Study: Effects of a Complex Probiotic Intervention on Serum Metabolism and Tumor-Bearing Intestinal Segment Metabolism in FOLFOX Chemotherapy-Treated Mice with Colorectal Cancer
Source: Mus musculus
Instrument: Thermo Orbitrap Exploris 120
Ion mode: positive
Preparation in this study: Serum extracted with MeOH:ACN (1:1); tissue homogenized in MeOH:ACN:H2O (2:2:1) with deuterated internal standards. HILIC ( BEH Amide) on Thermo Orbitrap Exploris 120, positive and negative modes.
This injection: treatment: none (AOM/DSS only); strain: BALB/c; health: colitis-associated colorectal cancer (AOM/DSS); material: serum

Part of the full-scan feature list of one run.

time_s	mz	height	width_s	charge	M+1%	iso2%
211	203.053	1.1e5	10	-	-	-
211	273.181	5.8e4	3	-	-	-
211	153.088	5.4e4	14	-	-	-
212	129.066	1.7e6	4	1	5	-
212	175.108	3.5e5	10	-	-	-
212	111.055	3.3e5	16	-	-	-
212	259.093	1.5e5	7	-	-	-
212	71.060	1.4e5	7	-	-	-
212	197.090	1.4e5	10	-	-	-
212	246.134	1.1e5	15	-	-	-
212	158.165	7.7e4	15	-	-	-
212	261.144	7.6e4	7	-	-	-
212	157.097	5.3e4	6	-	-	-
213	127.098	1.5e5	14	-	-	-
213	143.118	6.3e5	6	1	10	-
213	367.144	3.4e5	3	-	-	-
213	156.102	3.1e5	3	-	-	-
213	132.066	2.8e5	14	-	-	-
213	143.093	2.2e5	14	-	-	-
213	250.178	1.9e5	15	-	-	-
213	278.076	1.8e5	9	-	-	-
213	173.071	1.8e5	39	-	-	-
213	160.097	1.3e5	18	-	-	-
213	429.210	1.2e5	14	1	22	-
213	316.188	8.1e4	14	-	-	-
213	124.087	7.2e4	8	-	-	-
214	256.094	6.0e5	8	1	11	-
214	281.150	4.4e5	3	-	-	-
214	190.144	3.0e5	5	-	-	-
214	406.132	1.5e5	3	-	-	-
214	231.145	1.2e5	3	-	-	-
214	197.104	1.0e5	3	-	-	-
214	180.102	6.7e4	11	-	-	-
215	173.103	1.4e5	20	-	-	-
215	356.170	1.1e5	3	-	-	-
215	81.045	9.9e4	37	-	-	-
215	137.107	8.9e4	14	-	-	-
215	114.077	7.2e4	13	-	-	-
215	96.044	5.0e4	15	-	-	-
216	263.077	1.9e6	3	-	-	-
216	83.060	9.4e5	56	1	6	-
216	160.108	8.6e5	3	-	-	-
216	117.066	6.7e5	7	-	-	-
216	122.076	6.1e5	6	-	-	-
216	279.051	3.5e5	2	-	-	-
216	88.022	2.8e5	4	-	-	-
216	170.025	2.5e5	4	-	-	-
216	188.082	2.4e5	15	1	11	-
216	120.011	2.1e5	4	-	-	-
216	121.079	2.1e5	6	-	-	-
216	181.029	2.0e5	79	-	-	-
216	215.139	1.5e5	3	-	-	-
216	102.066	1.3e5	13	-	-	-
216	74.006	1.2e5	3	-	-	-
216	185.999	1.1e5	3	-	-	-
216	192.102	9.7e4	3	-	-	-
216	139.062	8.9e4	52	-	-	-
216	194.102	8.7e4	4	-	-	-
216	198.113	7.9e4	5	-	-	-
216	142.086	5.9e4	14	-	-	-
216	200.103	5.8e4	3	-	-	-
216	103.050	5.8e4	13	-	-	-
217	330.191	1.6e6	2	-	-	-
217	95.060	3.6e5	8	-	-	-
217	197.140	1.0e5	15	-	-	-
217	266.173	1.0e5	14	-	-	-
217	155.045	7.1e4	14	-	-	-
217	141.066	5.6e4	14	-	-	-
217	142.035	5.3e4	16	-	-	-
217	113.071	5.1e4	14	-	-	-
217	205.109	5.0e4	13	-	-	-
217	93.082	2.8e6	4	-	-	-
217	92.098	2.3e6	4	-	-	-
217	104.071	6.0e5	6	-	-	-
217	109.102	1.5e5	3	-	-	-
217	86.060	1.5e5	6	-	-	-
217	73.059	1.4e5	2	-	-	-
217	87.044	1.3e5	6	-	-	-
217	164.030	4.8e4	14	-	-	-
218	174.087	7.4e5	9	1	7	-
218	203.114	2.9e5	8	-	-	-
218	216.134	2.7e5	4	-	-	-
218	189.123	1.8e5	4	-	-	-
218	157.061	8.3e4	8	-	-	-
218	209.129	8.2e4	4	-	-	-
218	213.065	8.1e4	14	-	-	-
218	76.039	8.0e4	10	-	-	-
219	241.155	1.8e6	3	1	11	-
219	231.170	4.4e5	3	-	-	-
219	283.084	3.2e5	3	-	-	-
219	145.109	2.9e5	13	-	-	-
219	244.075	2.7e5	3	-	-	-
219	184.133	2.5e5	5	-	-	-
219	281.150	2.3e5	3	-	-	-
219	132.113	1.9e5	4	-	-	-
219	128.082	1.7e5	16	-	-	-
219	302.160	1.5e5	5	-	-	-
219	115.087	1.3e5	7	-	-	-
219	276.196	1.2e5	13	-	-	-
219	131.082	8.7e4	14	-	-	-
